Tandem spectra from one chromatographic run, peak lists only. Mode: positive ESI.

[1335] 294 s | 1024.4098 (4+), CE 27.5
DOMINANT (>50%): 309.2788 | MAJOR (20-50%): 310.2825 2818.0635 2327.0508 | MINOR (5-20%): 699.6871

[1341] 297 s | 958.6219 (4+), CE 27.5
DOMINANT (>50%): 309.2794 | MAJOR (20-50%): 310.2835 | MINOR (5-20%): 892.6953 739.5197 1305.8976 307.2625 459.2763 306.4253 277.7760 307.0071

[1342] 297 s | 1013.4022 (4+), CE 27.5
DOMINANT (>50%): 309.2790 | MAJOR (20-50%): 310.2823 2702.3364 | MINOR (5-20%): 1168.2986 307.2629 745.0718 386.7697

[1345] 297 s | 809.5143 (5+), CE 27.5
DOMINANT (>50%): 309.2795 | MAJOR (20-50%): 3330.0801 2196.0193 2200.6516 310.2837 1147.0961 508.4074 283.2653

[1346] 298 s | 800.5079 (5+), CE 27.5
DOMINANT (>50%): 309.2791 | MAJOR (20-50%): 2892.7300 3443.6606 1126.5427 2292.1523 310.2850 508.4154 283.2632 | MINOR (5-20%): 407.4821 340.0501

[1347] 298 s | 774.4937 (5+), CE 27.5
DOMINANT (>50%): 309.2796 | MAJOR (20-50%): 1970.6796 3172.0486 3283.6370 2377.5122 283.2652 423.7108 330.1937

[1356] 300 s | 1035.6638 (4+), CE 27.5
DOMINANT (>50%): 309.2800 | MAJOR (20-50%): 3361.7542 1983.2908 | MINOR (5-20%): 508.3902 705.9766 680.9583 574.4343 294.7629 512.6079 310.2842

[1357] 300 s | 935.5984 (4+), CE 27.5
DOMINANT (>50%): 309.2787 | MAJOR (20-50%): 3174.1860 508.4429 419.2271 2218.9414 | MINOR (5-20%): 459.1233 621.8010 457.5643 439.8994 297.0943 303.5960

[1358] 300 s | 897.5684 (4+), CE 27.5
DOMINANT (>50%): 309.2791 | MINOR (5-20%): 2026.7770 283.2633 1240.0421 1310.2839 998.8925 971.5582 1310.6063 509.5575 310.2821 381.3546 336.2524

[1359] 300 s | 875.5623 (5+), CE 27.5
DOMINANT (>50%): 309.2800 | MINOR (5-20%): 310.2831 2476.1355 3110.0459 2256.5227 508.4445 435.6310 487.6817 428.3819 306.6591 388.5540

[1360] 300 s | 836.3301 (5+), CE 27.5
DOMINANT (>50%): 309.2794 | MAJOR (20-50%): 310.2833 | MINOR (5-20%): 777.4684 508.4592 670.5510 685.0313 482.2539

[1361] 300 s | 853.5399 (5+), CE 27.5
DOMINANT (>50%): 309.2795 | MINOR (5-20%): 399.1782 2398.4272 1967.7073 1756.4039 1540.8357 747.6967 824.9092 1101.9496 1012.7840 310.2810 492.4787

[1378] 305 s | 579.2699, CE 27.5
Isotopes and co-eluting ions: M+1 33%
DOMINANT (>50%): 164.9211 | MAJOR (20-50%): 184.0737 142.9392 104.1074 | MINOR (5-20%): 91.9494 91.9546 330.0874 143.8958 364.9539 511.0793 58.9657 52.9054 | TRACE (<5%): 50.9990

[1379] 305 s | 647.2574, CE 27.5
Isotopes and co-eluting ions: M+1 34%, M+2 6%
DOMINANT (>50%): 164.9210 | MAJOR (20-50%): 232.9088 142.9390 | TRACE (<5%): 91.9535 184.0738 442.8339 270.8419 383.1186 541.7782 91.9483

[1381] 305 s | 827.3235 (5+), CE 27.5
DOMINANT (>50%): 309.2797 | MINOR (5-20%): 4038.6946 310.2826 576.2701 283.2643

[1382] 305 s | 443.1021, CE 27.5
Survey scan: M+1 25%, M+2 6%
DOMINANT (>50%): 443.1037 | MINOR (5-20%): 91.9487 91.9549 423.7403 63.0437

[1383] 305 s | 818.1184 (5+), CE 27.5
DOMINANT (>50%): 309.2789 | MAJOR (20-50%): 310.2834 | MINOR (5-20%): 3463.6802 2966.5740 688.9034 744.7051 581.4291 430.5264

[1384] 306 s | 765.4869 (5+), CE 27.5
DOMINANT (>50%): 309.2787 | MAJOR (20-50%): 1178.2167 1414.6178 2322.6396 1410.0028 692.5522 499.4060 290.7621

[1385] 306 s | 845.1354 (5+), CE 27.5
DOMINANT (>50%): 309.2792 | MINOR (5-20%): 310.2827 3434.4331 2776.8652 1677.3347 518.6062 442.3507 575.2104

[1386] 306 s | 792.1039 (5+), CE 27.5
DOMINANT (>50%): 309.2800 | MAJOR (20-50%): 1415.3678 | MINOR (5-20%): 310.2839 837.2693 361.7811 282.3557

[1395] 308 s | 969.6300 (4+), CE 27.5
DOMINANT (>50%): 309.2798 | MAJOR (20-50%): 310.2833 | MINOR (5-20%): 307.2654 700.3826 283.1752 465.5614

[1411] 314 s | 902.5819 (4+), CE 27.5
DOMINANT (>50%): 309.2793 | MINOR (5-20%): 3473.6785 310.2836 419.5314 415.2558 283.2645 385.9411

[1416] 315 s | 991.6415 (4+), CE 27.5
DOMINANT (>50%): 309.2794 | MINOR (5-20%): 310.2827 508.4762 678.4459 622.6082 366.9583

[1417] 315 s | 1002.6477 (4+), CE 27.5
DOMINANT (>50%): 309.2797 | MINOR (5-20%): 310.2838 3568.9829 3555.5369 2181.4229 307.2627 608.6619 2062.9294 371.2263 283.1778 308.2676 310.1510 | TRACE (<5%): 289.8134

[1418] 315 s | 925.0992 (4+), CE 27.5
DOMINANT (>50%): 309.2800 | MAJOR (20-50%): 310.2830 | MINOR (5-20%): 1099.3632 1666.3905 1886.7323 1752.3544 868.6495 335.7304 404.6923 390.7396 270.2473

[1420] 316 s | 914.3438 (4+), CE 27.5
DOMINANT (>50%): 309.2791 | MAJOR (20-50%): 310.2831 | MINOR (5-20%): 3616.9250 2532.7261 508.3932 1581.0801 585.6132 283.2638 450.7826 268.2454 261.0179

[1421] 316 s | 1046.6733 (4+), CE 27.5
DOMINANT (>50%): 309.2794 | MAJOR (20-50%): 310.2821 | MINOR (5-20%): 508.4879 2389.8643 1952.2300 465.4739 690.2449 526.0550 361.4399 321.5117

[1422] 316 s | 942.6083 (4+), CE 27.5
DOMINANT (>50%): 942.6097 309.2788 | MINOR (5-20%): 2754.1118 1599.9116 1122.4847 1044.0748 1737.6469 473.6813 565.1774 310.2849 345.7840 264.2607

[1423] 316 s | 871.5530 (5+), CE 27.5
DOMINANT (>50%): 309.2785 | MAJOR (20-50%): 310.2826 | MINOR (5-20%): 1597.5289 1337.2478 547.0065 420.2963 548.7400 495.0490

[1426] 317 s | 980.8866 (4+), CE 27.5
DOMINANT (>50%): 309.2794 | MINOR (5-20%): 310.2837 1596.3765 1308.9575 684.4109 498.4926 327.2024 441.4790 466.0284 283.7801 281.4541 307.2632

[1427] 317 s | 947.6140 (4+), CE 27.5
DOMINANT (>50%): 309.2795 | MAJOR (20-50%): 310.2821 | MINOR (5-20%): 327.2023 307.2628 1331.3604 620.1139 656.8936 371.2306 621.8560 414.3339 283.1748 395.6505 | TRACE (<5%): 347.1360 384.4521 320.5686 309.0681

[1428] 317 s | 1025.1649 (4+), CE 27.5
DOMINANT (>50%): 309.2802 | MAJOR (20-50%): 310.2826 | MINOR (5-20%): 3424.5972 1788.6835 400.7946 1283.8898 2378.5061 545.4255 389.4235 303.3063

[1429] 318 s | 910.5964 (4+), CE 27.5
DOMINANT (>50%): 309.2794 | MAJOR (20-50%): 310.2836 | MINOR (5-20%): 2176.2986 1234.7981 307.2639 1140.7335 504.4696 390.8642 365.9352 269.6287

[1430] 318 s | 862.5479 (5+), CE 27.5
DOMINANT (>50%): 309.2789 | MAJOR (20-50%): 310.2843 | MINOR (5-20%): 3849.0881 1322.0474 803.4736 1536.5391 463.2550 777.0660 350.5472

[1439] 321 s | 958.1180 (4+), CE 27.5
DOMINANT (>50%): 309.2788 | MINOR (5-20%): 310.2834 2341.6143 307.2631 999.4738 2214.7332 2055.1963 1016.2418 371.2279 283.1773 359.5356 379.4470

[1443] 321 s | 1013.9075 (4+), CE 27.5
DOMINANT (>50%): 309.2793 | MINOR (5-20%): 310.2838 503.7925 313.1644 359.7526

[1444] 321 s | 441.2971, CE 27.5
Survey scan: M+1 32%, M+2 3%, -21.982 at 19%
DOMINANT (>50%): 441.2968 | MINOR (5-20%): 315.1591 91.9493 91.9543 400.7755 153.0285 115.8441 427.0600 132.9473

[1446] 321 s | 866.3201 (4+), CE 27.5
DOMINANT (>50%): 309.2797 | MINOR (5-20%): 310.2834 1877.9222 415.2620 307.2644 1023.7787 974.8445 664.3688 287.9537 254.4149 371.2258 298.9001

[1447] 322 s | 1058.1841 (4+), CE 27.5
DOMINANT (>50%): 309.2802 | MAJOR (20-50%): 1599.6885 2609.8132 | MINOR (5-20%): 310.2824 901.8096 637.9896 463.4918 329.6982

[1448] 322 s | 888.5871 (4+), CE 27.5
DOMINANT (>50%): 309.2796 | MINOR (5-20%): 310.2828 941.2430 1289.0934 508.2075 426.9697 461.7705 346.3183

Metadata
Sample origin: Mus musculus
Instrument: Thermo Q Exactive Orbitrap
This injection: medium: high-fat diet; treatment: dimethyl fumarate; material: blood plasma; chromatography: Reversed phase; Thermo Acclaim C30 (150 x 2.1mm,3um)
Study: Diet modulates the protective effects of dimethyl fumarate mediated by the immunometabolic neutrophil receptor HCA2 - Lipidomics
